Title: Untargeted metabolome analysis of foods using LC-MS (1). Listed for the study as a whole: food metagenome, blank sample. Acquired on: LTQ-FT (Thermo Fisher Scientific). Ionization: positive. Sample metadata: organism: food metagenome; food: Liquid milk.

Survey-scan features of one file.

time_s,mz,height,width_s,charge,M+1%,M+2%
3057,983.249,2.8e4,13,-,-,-
3065,562.508,9.4e3,18,-,-,-
3065,287.223,6.6e3,37,-,-,-
3068,613.690,8.9e3,14,-,-,-
3070,199.029,1.0e4,64,-,-,-
3071,518.835,1.0e4,61,-,-,-
3075,1000.194,4.9e4,11,-,-,-
3075,845.070,1.3e4,17,-,-,-
3087,1124.100,1.4e4,19,-,-,-
3087,479.849,1.0e4,24,-,-,-
3090,1122.350,1.3e4,21,-,-,-
3090,839.160,1.1e4,26,-,-,-
3092,195.088,9.7e3,103,-,-,-
3092,207.159,5.4e3,31,-,-,-
3094,962.238,1.8e4,15,-,-,-
3094,325.211,6.6e3,47,-,-,-
3096,846.074,1.4e4,23,-,-,-
3098,613.837,2.6e4,18,-,-,-
3098,615.786,8.7e3,15,-,-,-
3100,483.718,1.1e4,23,-,-,-
3103,172.169,5.4e3,205,-,-,-
3107,752.106,3.8e4,19,3,136,-
3107,776.119,3.2e4,17,3,95,-
3112,1120.612,1.5e4,37,-,-,-
3117,950.951,2.2e4,36,-,-,-
3117,959.673,1.7e4,68,-,-,-
3117,677.018,1.6e4,44,-,-,-
3117,1122.339,1.6e4,27,-,-,-
3119,937.531,3.5e4,24,3,170,-
3119,562.070,1.7e4,33,-,-,-
3119,847.067,1.6e4,29,-,-,-
3119,563.831,1.4e4,145,-,-,-
3119,266.233,1.3e4,360,-,-,-
3119,920.711,1.1e4,24,-,-,-
3132,964.821,2.4e4,41,-,-,-
3132,612.643,1.6e4,25,-,-,-
3132,287.222,5.5e3,23,-,-,-
3134,789.198,1.9e4,11,-,-,-
3134,519.209,1.4e4,24,-,-,-
3134,846.079,8.8e3,29,-,-,-
3138,1122.362,1.4e4,37,-,-,-
3138,747.087,1.2e4,36,-,-,-
3138,675.755,6.8e3,22,-,-,-
3140,1120.626,1.3e4,17,-,-,-
3142,1180.300,7.7e3,17,-,-,-
3142,613.689,7.4e3,37,-,-,-
3145,966.872,3.8e4,21,-,-,-
3145,889.188,3.1e4,13,-,-,-
3149,888.514,2.7e4,13,1,37,-
3149,677.020,1.0e4,28,-,-,-
3156,850.992,4.1e4,13,2,102,-
3168,224.186,8.4e3,42,-,-,-
3170,207.159,7.2e3,32,-,-,-
3170,1216.660,6.3e3,11,-,-,-
3173,1179.298,1.5e4,19,3,137,-
3173,325.212,8.3e3,54,-,-,-
3175,613.831,2.0e4,11,-,-,-
3177,976.539,1.9e4,23,-,-,-
3177,910.166,5.8e3,20,-,-,-
3179,976.210,2.2e4,15,-,-,-
3179,966.125,9.3e3,38,-,-,-
3181,964.814,1.9e4,28,-,-,-
3183,962.240,1.6e4,145,-,-,-
3186,899.173,1.3e4,12,3,178,-
3191,1060.255,2.7e4,14,-,-,-
3191,224.012,4.8e3,23,-,-,-
3194,847.073,2.1e4,13,-,-,-
3200,1122.359,9.4e3,30,-,-,-
3200,845.083,9.1e3,24,-,-,-
3206,950.177,3.3e4,28,3,132,-
3206,940.192,2.7e4,26,-,-,-
3206,562.949,2.1e4,96,-,-,-
3206,708.886,2.1e4,21,-,-,-
3206,612.643,2.1e4,44,-,-,-
3206,562.070,1.7e4,57,-,-,-
3206,673.220,1.1e4,84,-,-,-
3211,709.388,3.5e4,21,-,-,-
3211,712.881,3.5e4,21,1,46,-
3211,944.849,2.2e4,20,-,-,-
3211,709.639,2.1e4,29,-,-,-
3211,519.209,1.5e4,70,-,-,-
3211,748.638,1.3e4,103,-,-,-
3211,986.202,1.2e4,49,-,-,-
3211,610.564,1.0e4,69,-,-,-
3216,967.418,1.6e4,37,-,-,-
3216,561.193,1.4e4,121,-,-,-
3221,845.668,9.8e3,37,-,-,-
3235,392.283,1.1e4,1029,-,-,-
3238,392.228,3.9e3,18,-,-,-
3240,224.186,5.4e3,32,-,-,-
3240,283.263,5.1e3,136,-,-,-
3244,910.791,8.0e3,31,-,-,-
3246,560.320,8.1e3,133,-,-,-
3246,615.785,5.5e3,14,-,-,-
3248,613.690,5.9e3,54,-,-,-
3250,677.016,9.9e3,23,-,-,-
3254,937.852,2.0e4,14,-,-,-
3254,360.238,5.4e3,59,-,-,-
3254,224.012,3.9e3,33,-,-,-
3258,967.407,9.9e3,28,-,-,-
